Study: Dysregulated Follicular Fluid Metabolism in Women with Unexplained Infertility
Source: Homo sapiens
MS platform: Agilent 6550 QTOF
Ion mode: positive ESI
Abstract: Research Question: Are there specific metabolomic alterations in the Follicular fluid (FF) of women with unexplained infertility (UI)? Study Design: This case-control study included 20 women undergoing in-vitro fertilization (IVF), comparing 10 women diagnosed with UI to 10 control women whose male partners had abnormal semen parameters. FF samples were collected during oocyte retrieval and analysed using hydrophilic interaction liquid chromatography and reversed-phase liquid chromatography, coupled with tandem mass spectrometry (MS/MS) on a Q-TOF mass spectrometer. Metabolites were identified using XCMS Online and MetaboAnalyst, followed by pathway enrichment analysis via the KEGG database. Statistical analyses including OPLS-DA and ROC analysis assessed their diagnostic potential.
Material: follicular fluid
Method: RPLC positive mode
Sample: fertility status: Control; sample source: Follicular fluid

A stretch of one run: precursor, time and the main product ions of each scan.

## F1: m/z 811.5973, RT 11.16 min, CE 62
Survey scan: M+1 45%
185.075   4 | 184.072   100 | 124.999   21

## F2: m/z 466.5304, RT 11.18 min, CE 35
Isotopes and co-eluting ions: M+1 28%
466.529   100 | 464.445   6 | 464.415   3 | 408.389   7 | 352.324   2 | 242.738   3 | 242.277   11 | 240.270   5 | 215.256   4 | 214.250   9
197.176   7 | 186.079   5 | 171.115   4 | 124.994   3 | 109.098   5

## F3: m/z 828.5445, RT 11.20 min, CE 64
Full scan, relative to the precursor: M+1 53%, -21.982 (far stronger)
526.326   5 | 478.320   4 | 255.228   7 | 250.079   5 | 230.147   8 | 186.075   12 | 185.074   6 | 184.072   100 | 178.092   4 | 166.060   6
124.999   26 | 110.071   4 | 109.096   5

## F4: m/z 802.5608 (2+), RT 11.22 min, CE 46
185.075   10 | 184.072   100 | 124.999   8

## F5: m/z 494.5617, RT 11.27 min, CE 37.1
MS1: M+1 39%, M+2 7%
494.563   100 | 493.010   1 | 492.550   3 | 492.353   1 | 274.758   3 | 271.313   1 | 270.312   4 | 268.299   1 | 242.283   8 | 191.103   1
184.071   2 | 116.052   1 | 104.106   2

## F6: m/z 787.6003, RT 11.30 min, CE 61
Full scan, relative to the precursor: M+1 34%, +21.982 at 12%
185.075   4 | 184.073   100 | 124.999   14

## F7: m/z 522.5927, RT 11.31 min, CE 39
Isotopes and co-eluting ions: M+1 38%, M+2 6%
522.593   100 | 520.573   2 | 299.342   1 | 298.343   1 | 283.795   1 | 270.312   9 | 270.271   4 | 256.258   2 | 186.079   1 | 185.074   3
184.071   16 | 140.144   2 | 125.000   9 | 104.106   24

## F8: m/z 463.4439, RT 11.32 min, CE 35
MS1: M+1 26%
463.444   100 | 408.384   12 | 407.381   30 | 391.348   3 | 352.318   4 | 351.320   20 | 349.304   1 | 303.229   1 | 295.256   10 | 280.170   3
279.265   1 | 240.190   2 | 187.012   5 | 180.148   10 | 155.155   2

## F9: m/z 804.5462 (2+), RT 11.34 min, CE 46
185.075   15 | 184.072   100 | 124.999   6

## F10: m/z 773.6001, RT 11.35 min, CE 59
184.072   100 | 124.999   19

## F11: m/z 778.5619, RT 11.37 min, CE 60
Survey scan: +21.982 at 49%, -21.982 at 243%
186.076   7 | 185.075   18 | 184.072   100 | 124.999   17 | 104.105   5

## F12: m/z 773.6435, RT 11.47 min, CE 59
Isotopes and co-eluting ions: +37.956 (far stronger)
185.075   4 | 184.073   100 | 124.999   20

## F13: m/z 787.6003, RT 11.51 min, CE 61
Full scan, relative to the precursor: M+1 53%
184.073   100 | 124.999   19

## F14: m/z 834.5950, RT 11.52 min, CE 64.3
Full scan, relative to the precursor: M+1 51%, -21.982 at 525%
211.041   8 | 203.043   9 | 184.072   100 | 162.947   8 | 146.981   27 | 124.998   12 | 119.082   8 | 107.083   8 | 105.068   14

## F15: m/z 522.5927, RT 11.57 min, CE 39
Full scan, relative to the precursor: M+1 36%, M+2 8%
522.592   100 | 285.287   2 | 270.312   7 | 264.268   6 | 248.090   4 | 236.233   3 | 185.074   5 | 184.073   44 | 166.062   2 | 125.000   21
114.090   5 | 104.106   41 | 102.092   2

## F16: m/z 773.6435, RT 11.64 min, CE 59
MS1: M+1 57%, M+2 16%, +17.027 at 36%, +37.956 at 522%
184.072   100 | 124.999   9

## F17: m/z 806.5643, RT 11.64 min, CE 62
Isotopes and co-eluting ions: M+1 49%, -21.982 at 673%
186.078   7 | 185.073   9 | 184.072   100 | 146.981   6 | 126.002   7 | 124.999   25

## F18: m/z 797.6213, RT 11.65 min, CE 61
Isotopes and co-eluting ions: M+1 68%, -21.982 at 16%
184.072   100 | 124.999   17

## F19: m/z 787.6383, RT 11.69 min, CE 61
184.073   100 | 124.999   21

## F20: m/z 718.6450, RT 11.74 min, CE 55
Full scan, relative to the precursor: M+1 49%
518.531   10 | 311.268   7 | 203.176   23 | 201.157   10 | 185.131   35 | 184.071   100 | 179.180   26 | 175.148   62 | 162.169   6 | 162.134   44
135.115   29 | 125.134   6 | 124.998   46 | 113.097   26

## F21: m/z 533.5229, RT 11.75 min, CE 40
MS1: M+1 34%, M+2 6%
533.524   100 | 478.470   6 | 477.582   2 | 477.459   33 | 421.402   10 | 367.807   1 | 365.335   7 | 336.235   2 | 323.310   2 | 319.105   2
309.273   4 | 209.113   2 | 197.171   3 | 191.916   2 | 171.115   2 | 138.100   2 | 121.101   2 | 119.082   2

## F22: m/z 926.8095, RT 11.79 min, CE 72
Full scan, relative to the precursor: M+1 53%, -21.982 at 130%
488.135   52 | 390.252   48 | 264.269   43 | 188.080   18 | 184.071   29 | 181.031   19 | 135.113   24 | 120.084   31 | 119.085   38 | 115.072   57
109.100   75 | 108.116   7 | 108.087   100 | 105.067   27

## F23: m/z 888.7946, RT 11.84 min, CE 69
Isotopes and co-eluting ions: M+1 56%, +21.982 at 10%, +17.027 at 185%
886.794   8 | 554.329   13 | 517.155   12 | 504.341   20 | 439.327   13 | 281.259   24 | 278.282   46 | 264.266   100 | 262.254   47 | 236.233   45
236.211   46 | 236.174   36 | 227.199   5 | 209.163   14 | 172.114   28 | 162.946   99 | 151.121   47 | 150.134   26 | 121.097   29 | 119.085   57
111.117   25 | 109.100   73 | 100.119   71

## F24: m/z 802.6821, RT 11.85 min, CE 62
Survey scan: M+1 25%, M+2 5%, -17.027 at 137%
184.072   100 | 124.999   18

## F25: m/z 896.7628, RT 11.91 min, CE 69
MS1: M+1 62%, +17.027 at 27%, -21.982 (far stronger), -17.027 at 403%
590.237   4 | 392.383   7 | 349.812   4 | 271.085   10 | 265.268   9 | 264.267   100 | 263.253   6 | 184.071   22 | 169.080   8 | 168.135   6
146.980   22 | 146.103   7 | 124.998   18 | 123.117   7 | 119.085   11 | 111.113   6 | 104.106   5

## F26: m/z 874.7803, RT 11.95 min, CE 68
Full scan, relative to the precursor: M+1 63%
835.685   10 | 265.268   34 | 245.223   29 | 184.074   37 | 163.151   16 | 157.157   18 | 135.118   64 | 134.102   14 | 133.100   34 | 123.115   15
121.098   29 | 119.085   21 | 109.100   20 | 107.084   100 | 107.071   37

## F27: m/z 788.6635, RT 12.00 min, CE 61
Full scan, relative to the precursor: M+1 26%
184.072   100 | 124.999   17

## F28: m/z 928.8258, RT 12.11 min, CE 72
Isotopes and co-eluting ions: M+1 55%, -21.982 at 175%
925.780   40 | 289.246   88 | 278.284   60 | 253.905   100 | 231.211   45 | 190.932   52 | 172.125   31 | 170.101   35 | 153.123   43 | 149.133   20
147.077   14 | 137.133   24 | 129.061   22 | 119.082   82 | 111.117   72

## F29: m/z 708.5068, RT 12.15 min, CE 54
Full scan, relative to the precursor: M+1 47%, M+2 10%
551.327   7 | 510.554   5 | 495.262   65 | 495.209   6 | 439.200   100 | 402.234   7 | 383.136   53 | 363.161   7 | 335.163   4 | 327.071   9
307.105   9 | 282.311   5 | 266.272   4 | 264.106   5 | 254.283   4 | 251.042   5 | 238.083   4 | 184.072   13 | 161.129   5 | 139.138   8
136.118   6 | 121.100   5 | 109.100   6

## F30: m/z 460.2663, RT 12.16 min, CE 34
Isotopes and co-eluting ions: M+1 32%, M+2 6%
290.052   5 | 135.080   33 | 120.088   19 | 119.085   100 | 107.086   20
